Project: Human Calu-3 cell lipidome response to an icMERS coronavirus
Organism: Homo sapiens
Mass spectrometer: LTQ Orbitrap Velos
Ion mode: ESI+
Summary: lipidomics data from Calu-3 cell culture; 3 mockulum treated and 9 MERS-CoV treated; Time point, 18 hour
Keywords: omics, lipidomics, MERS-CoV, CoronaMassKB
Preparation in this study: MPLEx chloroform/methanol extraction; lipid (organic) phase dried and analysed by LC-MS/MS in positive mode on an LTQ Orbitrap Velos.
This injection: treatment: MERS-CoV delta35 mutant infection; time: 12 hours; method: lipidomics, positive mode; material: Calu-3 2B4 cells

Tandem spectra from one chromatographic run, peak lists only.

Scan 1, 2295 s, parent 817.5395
632.2838	1000,
576.2474	780,
688.2465	174,
219.1372	88

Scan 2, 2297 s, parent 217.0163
157.0432	1000,
155.0105	558,
199.1159	507,
173.0101	481,
158.0370	131,
133.0264	91,
129.1199	90,
111.0363	69,
175.1236	68,
161.0847	60,
147.1169	54

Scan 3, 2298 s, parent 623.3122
623.3143	1000,
434.1558	325,
433.1525	179,
435.1581	122,
511.1901	88,
272.2089	65,
147.1164	49,
271.2049	48,
184.0726	41,
279.1145	39,
273.2119	39,
280.1164	39,
510.1852	38,
223.0506	37,
336.1783	37,
377.0910	35,
455.1257	33,
337.1845	32,
148.1196	31,
335.1761	30,
216.1460	29,
244.9974	27

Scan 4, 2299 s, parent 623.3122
567.2668	1000,
511.1678	328,
566.3065	297,
510.2104	144,
336.1699	102,
433.2562	95,
434.1439	94,
337.1473	89,
272.2161	79,
335.1551	71,
242.0925	67,
271.1074	63,
435.1777	61,
273.1189	53,
241.0784	48,
605.5327	42

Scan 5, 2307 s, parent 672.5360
560.5170	1000,
475.4173	579,
612.5400	313,
613.5694	152,
617.2803	125,
654.7553	114,
501.4770	98,
655.5613	95,
597.9571	68,
664.0101	68,
476.4802	66,
561.4772	65,
500.5255	63,
363.3405	61,
614.8029	47,
657.7054	42,
586.8542	42

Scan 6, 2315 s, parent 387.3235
201.0767	1000,
219.1143	112,
369.3409	111,
173.0643	92,
370.4004	90,
202.0630	43

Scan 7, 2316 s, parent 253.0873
235.1627	1000,
211.0132	638,
195.0397	334,
193.0344	208,
236.2690	182,
217.2432	138,
207.2561	91,
138.0969	73,
174.9762	68,
137.0513	58,
179.1043	46,
169.0494	45,
95.0795	41

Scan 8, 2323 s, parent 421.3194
403.3269	1000,
276.1836	614,
277.1598	531,
127.1104	443,
128.0757	351,
295.1513	187,
85.0812	187,
294.2098	174,
275.2364	168,
355.3781	126,
361.3083	113,
404.4178	93,
413.0351	89,
263.2200	86,
129.1126	83,
363.3849	81,
291.2598	68,
309.1852	67,
377.8859	67,
339.0822	64,
293.2302	60,
336.2328	59

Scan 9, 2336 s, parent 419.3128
275.0488	1000,
127.0219	800,
293.1277	449,
85.0327	291,
261.0432	111,
148.8986	105,
71.0010	100,
289.1068	100,
141.0312	83,
113.0094	62

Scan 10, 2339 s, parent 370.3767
195.0354	1000,
352.3560	131,
329.0055	101,
116.9673	100,
310.9955	73,
268.9491	67,
128.9529	44,
300.3251	43

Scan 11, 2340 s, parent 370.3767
352.3739	1000,
328.9210	530,
353.2006	260,
195.0602	135,
311.1160	108,
313.1168	60,
342.4223	50,
314.3274	50,
310.2224	47,
334.3872	44,
306.6732	43,
309.3857	42,
285.9833	41,
312.3339	40

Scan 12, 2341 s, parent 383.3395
365.2744	1000,
323.3737	369,
327.1235	251,
366.3498	146,
355.3502	139,
247.2849	116,
295.1720	114,
341.3621	105,
123.0625	104,
311.3618	84,
162.9966	83,
245.2252	82,
109.1092	81,
139.1062	80,
338.9553	79,
347.3245	78,
297.7698	69,
271.1772	66,
281.2794	64,
177.0741	61

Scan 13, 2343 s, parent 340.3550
323.3058	1000,
322.2015	535,
305.3696	441,
280.2213	172,
266.2061	126,
209.2145	88,
163.1174	77,
125.1012	75,
123.0333	73,
279.1959	73,
270.3306	73,
213.1859	71,
157.1052	70,
297.1290	65,
284.3166	64,
242.2389	63,
248.2719	62,
111.0631	62,
243.0869	61,
219.2033	59,
324.7542	58,
98.0693	57

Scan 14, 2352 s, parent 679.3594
661.5974	1000,
662.5804	589,
660.6024	310,
593.6807	209,
184.1699	185,
619.0533	143,
566.1393	137,
621.7421	136,
616.6419	134,
447.0027	132,
620.8943	127,
594.9812	125,
538.5543	113,
619.7212	99,
623.5803	99,
479.2863	90,
373.2810	90,
554.2700	81,
635.6392	81,
634.6317	75,
652.4688	72,
641.3013	71

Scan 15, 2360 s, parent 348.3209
331.2076	1000,
330.3073	884,
288.0669	319,
313.1892	280,
305.1381	255,
262.9811	222,
289.1255	217,
304.1375	195,
177.0605	190,
291.3459	175,
290.1478	174,
135.0557	163,
230.0831	157,
292.2318	156,
123.0964	144,
284.2365	123,
303.1757	119,
263.9041	106,
266.2539	100,
211.1790	93,
229.1151	79,
272.9842	75

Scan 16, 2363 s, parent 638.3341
582.2434	1000,
526.1805	180,
581.2393	117,
393.0845	55,
525.1823	53,
394.0923	43

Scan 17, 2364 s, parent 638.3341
582.3144	1000,
581.2415	176,
620.5094	91,
621.4525	71,
526.3397	59

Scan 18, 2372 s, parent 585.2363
568.1888	1000,
211.1389	301,
340.0876	192,
566.9377	84

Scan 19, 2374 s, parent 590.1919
573.4926	1000,
572.5292	547,
571.5153	165,
529.7861	120,
505.1777	100,
530.4211	93,
532.6167	84,
449.5296	57,
526.5882	55,
265.2766	54,
515.4879	53,
569.0610	47,
427.2389	46,
555.6338	42,
506.0842	42

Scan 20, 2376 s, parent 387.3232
201.1105	1000,
173.1059	122,
369.3483	121,
219.1190	96,
202.1422	49,
331.2260	43

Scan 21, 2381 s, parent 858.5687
771.6047	1000,
841.0403	683,
673.8228	597,
798.9498	547,
659.7458	507,
799.8229	405,
184.0128	383,
800.9010	327,
757.8047	278,
841.9407	257,
598.6727	245,
774.4464	242,
740.5515	195,
735.4523	181,
829.2917	175,
565.1701	151,
732.2087	148,
796.8826	132,
772.6293	131,
291.1694	126,
770.5955	124,
783.4672	121

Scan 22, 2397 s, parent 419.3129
275.1121	1000,
127.0566	649,
293.1693	372,
85.0521	203,
148.9696	189,
71.0622	83,
289.1339	72,
261.1772	60,
401.2910	43,
141.0749	40

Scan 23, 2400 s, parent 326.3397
308.2313	1000,
250.9322	572,
265.9188	411,
267.0836	259,
309.2126	208,
298.2881	162,
175.0166	104,
290.2144	103,
280.2039	77,
291.2217	61,
178.1394	56,
269.0068	55,
284.1801	55,
267.9868	48,
241.0400	43,
249.2523	42,
183.2290	42

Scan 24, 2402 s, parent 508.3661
314.3750	1000,
490.4901	164,
453.1707	102,
491.4109	89

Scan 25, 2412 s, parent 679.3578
661.5081	1000,
662.5776	739,
594.7051	614,
623.3652	529,
621.6180	267,
619.7605	264,
589.4908	234,
635.7032	233,
603.5732	226,
282.2935	206,
660.7929	205,
620.9509	179,
648.2966	172,
534.3341	162,
595.8232	160,
184.0556	159,
636.8956	153,
467.0784	143,
617.8316	135,
561.5941	128,
502.5273	125,
591.6693	121

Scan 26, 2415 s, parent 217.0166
157.0295	1000,
173.1296	612,
199.1086	428,
155.0094	337,
175.1030	126,
158.0211	118,
176.0800	69,
111.0841	62,
115.0420	62,
134.9973	57,
189.1489	45,
114.0255	42,
209.2261	41

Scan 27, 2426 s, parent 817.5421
313.2722	1000,
407.2545	964,
385.2723	779,
505.2290	707,
120.9655	528,
433.2307	471,
184.0725	423,
195.0023	123,
479.2150	91,
339.2878	76,
128.9541	75,
104.9587	60,
283.0231	57,
120.8765	53,
462.2659	53,
572.8073	52,
459.2415	51,
284.2714	49,
461.4670	48,
221.0203	47,
777.6248	46,
95.9648	46

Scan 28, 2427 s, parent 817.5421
505.2382	1000,
433.2217	278,
688.4202	177,
799.5183	114,
632.5640	85,
407.2213	82,
744.5137	46,
479.3386	41

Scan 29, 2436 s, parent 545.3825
527.4681	1000,
487.2859	475,
528.4268	267,
485.2192	211,
509.3902	191,
434.8742	130,
526.6470	110,
305.2178	100,
510.4525	85,
460.1337	84,
482.3965	84,
457.5226	76,
257.2752	70,
363.3938	69,
483.3947	69,
471.3687	66,
351.1917	64,
461.0060	62,
284.8469	59,
239.2047	56,
427.4064	56,
260.0926	55

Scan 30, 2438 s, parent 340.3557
286.2655	1000,
284.2772	959,
285.2697	352,
268.2494	340,
322.2307	285,
323.3470	186,
267.2725	144,
266.1895	126,
280.3091	119,
97.0682	96,
95.0634	85,
247.2279	56,
250.2274	54

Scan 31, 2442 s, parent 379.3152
361.3421	1000,
343.4009	140,
362.3002	116,
370.9886	81,
235.1736	55,
183.2324	54,
291.1606	47,
125.1125	47,
225.1318	47,
207.1830	45,
321.1594	44,
267.2212	43,
277.3299	43,
239.1626	41,
221.2709	41

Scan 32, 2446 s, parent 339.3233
339.3216	1000,
285.2777	849,
95.0849	302,
109.1007	224,
267.2672	211,
97.1005	196,
123.1163	165,
111.1162	113,
137.1320	85,
249.2566	50,
135.1163	48,
121.1008	37,
265.2518	37,
149.1319	36

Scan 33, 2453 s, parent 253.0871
235.1521	1000,
210.9548	732,
195.1042	640,
192.9572	408,
59.0450	253,
236.1812	196,
196.1351	177,
169.0324	163,
137.9965	127,
179.0674	115,
217.1655	112,
97.1153	74,
163.0856	57,
194.0748	55,
123.0773	51,
207.0679	51,
225.1147	50

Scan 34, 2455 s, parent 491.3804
473.5489	1000,
433.5108	404,
455.3154	287,
431.4255	251,
474.5214	247,
449.5416	173,
270.3051	133,
347.3154	115,
475.4857	106,
407.1451	93,
450.2768	83,
417.4661	81,
435.4636	78,
403.4173	76,
482.9957	74,
379.3810	72,
447.3131	71,
452.4934	66,
419.3759	65,
169.0628	64,
307.2472	61,
367.2911	58

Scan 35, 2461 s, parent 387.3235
201.0815	1000,
369.3071	145,
219.1615	114,
243.2308	72,
202.0510	68,
173.0401	66,
217.1603	41

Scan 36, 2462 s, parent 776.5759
183.9695	1000,
758.6162	677,
591.6425	260,
577.5812	195,
691.6163	69

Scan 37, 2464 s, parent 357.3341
339.2913	1000,
297.1418	257,
287.3112	217,
265.2582	209,
340.3430	203,
245.2477	179,
315.0967	150,
311.2403	112,
273.0902	106,
259.1361	100,
323.3617	98,
237.2887	95,
241.1038	95,
81.0842	95,
283.1677	84,
284.1643	83,
128.9114	82,
296.1031	80,
211.0745	80,
313.3511	77,
171.0610	76,
109.0244	65

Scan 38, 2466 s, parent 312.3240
294.1676	1000,
295.2560	994,
253.8103	388,
277.2244	382,
227.0461	370,
252.1878	299,
276.1540	214,
257.2654	209,
270.1396	205,
269.0522	145,
255.0009	127,
199.2111	119,
181.0556	115,
256.1646	104,
267.2508	103,
81.0381	96,
226.1726	94,
230.0809	87,
239.2070	82,
128.9412	79,
137.1183	77,
97.0361	76

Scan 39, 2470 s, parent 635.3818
401.1861	1000,
345.1237	610,
457.2483	342,
373.1544	84,
429.2167	76,
161.0955	47

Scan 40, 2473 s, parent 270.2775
253.1796	1000,
252.1062	663,
235.1583	248,
228.1360	204,
207.1057	181,
210.1239	154,
234.1479	138,
185.0064	135,
138.0887	112,
187.0721	73,
192.1188	71,
88.0778	63,
227.2119	62,
224.1726	60,
130.0318	58,
225.2372	54,
164.0984	53,
169.1578	46,
170.0669	45,
211.7985	43,
196.0657	40

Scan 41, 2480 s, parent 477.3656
459.4008	1000,
460.3907	451,
417.3721	170,
431.4660	88,
415.1883	83,
441.5323	83,
419.4770	82,
405.4053	78,
393.1386	75,
421.4496	66,
391.9460	66,
434.6610	53,
331.2266	47,
461.3551	47,
433.7077	46,
420.4216	45,
445.5211	44,
435.4824	42,
403.4008	41

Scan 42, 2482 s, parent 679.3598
661.5838	1000,
662.6171	798,
621.6318	528,
619.5787	411,
660.9243	379,
295.2004	352,
623.5059	346,
594.1328	323,
309.3420	321,
184.0240	286,
644.6164	275,
510.4458	269,
635.2704	224,
620.9244	223,
597.3445	223,
316.1916	220,
385.2810	215,
491.4200	215,
620.2693	210,
563.1910	200,
365.3334	196,
648.3322	195

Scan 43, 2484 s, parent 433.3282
275.0301	1000,
127.0194	982,
141.0000	922,
293.1212	872,
289.0656	739,
85.0289	713,
307.1205	546,
99.0247	221,
148.9290	130,
415.3294	106,
166.9406	73,
83.1185	70,
320.9369	65

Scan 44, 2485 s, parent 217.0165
157.0405	1000,
199.1515	665,
173.1292	507,
155.0100	498,
176.0187	107,
157.9870	105,
175.0340	80,
115.0510	79,
114.1189	48

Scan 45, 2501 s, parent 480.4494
463.3649	1000,
462.3730	857,
395.1063	166,
420.3250	151,
339.3645	137,
421.1815	126,
418.3234	111,
348.3036	89,
471.8813	84,
444.7001	80,
396.2241	68,
184.8213	67,
384.9608	64,
408.2909	60,
309.1880	57,
327.2749	57,
292.2692	55,
445.4868	55,
383.3839	55,
438.7998	54,
464.1681	53,
397.9682	51

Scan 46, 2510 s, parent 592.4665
531.4415	1000,
592.4739	574,
574.5025	254,
532.4402	248,
575.4622	211,
167.8900	101,
533.1849	71,
583.8759	58,
530.6974	51,
534.6603	51

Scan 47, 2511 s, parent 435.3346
417.3723	1000,
141.0305	355,
377.3822	289,
291.1443	269,
276.1172	226,
127.1061	226,
85.1141	223,
277.0854	211,
142.0503	198,
295.2275	198,
128.0132	179,
289.1973	168,
322.9095	162,
309.2609	156,
418.4105	154,
290.1951	123,
308.1612	121,
275.1552	120,
99.0436	112,
399.3648	100,
86.0336	98,
294.2382	93

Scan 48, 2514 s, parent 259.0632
241.1227	1000,
217.1360	854,
199.2253	383,
202.9873	341,
156.9688	311,
147.1657	277,
242.0742	194,
173.9744	162,
244.2033	135,
123.0898	118,
213.1960	110,
232.0829	106,
193.1000	103,
129.1126	89,
132.9767	80,
185.1783	79,
240.0384	77,
174.9484	69,
159.1813	67,
90.0026	62,
154.1327	59,
127.0339	46

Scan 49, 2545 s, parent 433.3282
289.0912	1000,
275.0669	871,
141.0204	828,
127.0254	770,
85.0428	513,
307.1565	327,
293.1598	298,
99.0422	218,
148.9278	111

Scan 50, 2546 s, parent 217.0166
157.0654	1000,
173.0700	555,
199.1735	483,
155.1013	439,
176.0249	105,
157.8867	87,
114.9590	75,
175.1175	68

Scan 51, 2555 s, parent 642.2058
593.0950	1000,
371.0667	736,
355.0990	574,
445.1088	344,
222.9622	255,
607.1030	230,
625.5267	165,
624.5600	158,
577.2877	124,
592.0030	101,
623.7530	69,
584.4091	67,
314.0436	46,
593.8453	42,
347.6635	40

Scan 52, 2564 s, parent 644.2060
432.9991	1000,
513.4404	962,
102.0086	923,
173.8725	902,
491.7696	893,
638.2671	874,
266.7932	870,
311.3361	859,
401.2131	849,
95.1210	826,
286.8082	814,
228.7629	801,
261.1051	795,
586.1893	742,
261.2098	735

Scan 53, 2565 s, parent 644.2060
595.1704	1000,
627.4556	351,
357.1633	286,
626.5710	270,
373.0766	227,
371.1827	197,
372.1210	181,
625.6056	173,
355.1765	158,
609.3314	141,
447.1148	138,
223.0433	114,
445.2999	104,
356.1270	99,
559.1519	96,
586.5097	89,
446.4762	74,
593.7955	66,
611.8900	65,
601.2681	60,
602.9481	59,
545.4224	58

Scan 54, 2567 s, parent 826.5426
627.6002	1000,
808.7494	274,
725.6281	190,
221.9586	127,
590.4691	52,
741.5276	46,
641.5930	43,
767.6450	43

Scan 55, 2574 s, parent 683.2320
665.6358	1000,
365.2880	859,
666.5521	817,
364.3097	725,
625.6165	458,
264.2199	449,
502.5524	430,
639.5464	371,
623.4164	351,
629.0253	297,
489.4535	280,
521.0692	260,
626.6435	257,
505.5431	248,
664.6675	235,
361.2283	207,
320.3274	197,
504.7341	189,
558.4984	176,
521.7236	173,
553.3770	173,
495.3679	173

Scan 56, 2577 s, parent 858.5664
503.3145	1000,
840.6100	784,
771.4222	406,
659.7120	404,
841.5309	387,
673.7021	363,
184.0994	311,
799.6845	283,
521.4134	220,
772.5967	160,
784.3848	137,
798.9597	130,
770.6118	125,
800.6700	113,
836.5932	104,
717.5759	102,
602.3091	98,
773.7880	90,
675.7004	84,
777.6716	84,
823.7650	82,
848.4527	74

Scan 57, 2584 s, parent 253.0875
235.0903	1000,
195.0443	807,
211.0150	750,
192.9728	448,
59.0707	293,
196.1329	201,
236.0967	175,
217.0858	162,
207.1151	133,
137.0310	108,
168.8741	103,
197.0842	79,
138.0848	72,
225.1757	64,
176.9888	64,
178.1420	64,
179.0822	53,
150.8463	49,
94.9418	40

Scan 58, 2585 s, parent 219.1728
200.9606	1000,
163.1707	931,
177.2269	797,
135.1329	756,
121.0065	615,
149.0851	584,
202.1787	529,
159.0781	497,
175.1316	493,
203.2182	336,
161.0710	333,
137.1143	258,
178.0593	247,
151.0844	159,
173.1481	155,
94.9448	142,
133.1282	137,
146.0490	110,
162.1271	109,
183.1068	97,
126.9808	92,
145.0208	90

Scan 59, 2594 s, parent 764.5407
623.6179	1000,
746.6406	537,
375.2086	510,
579.4879	348,
184.0835	325,
547.3504	324,
705.5485	284,
747.4055	218,
683.3455	194,
745.9914	194,
667.5647	187,
706.4936	177,
437.1619	159,
703.8054	148,
646.5231	118,
649.8351	117,
704.7471	113,
679.9459	98,
424.4991	97,
682.5690	95,
322.3576	95,
748.9108	94

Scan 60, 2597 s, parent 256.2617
239.1862	1000,
238.2307	615,
256.2609	513,
221.1099	223,
214.1059	198,
116.1149	152,
198.0340	147,
197.0845	145,
196.1658	130,
102.0529	129,
156.0992	129,
137.1558	96,
168.0836	95,
182.1413	87,
186.0925	81,
125.1369	68,
199.0668	68,
212.9013	51,
168.9555	47,
185.0533	47,
110.0161	47,
123.0839	44
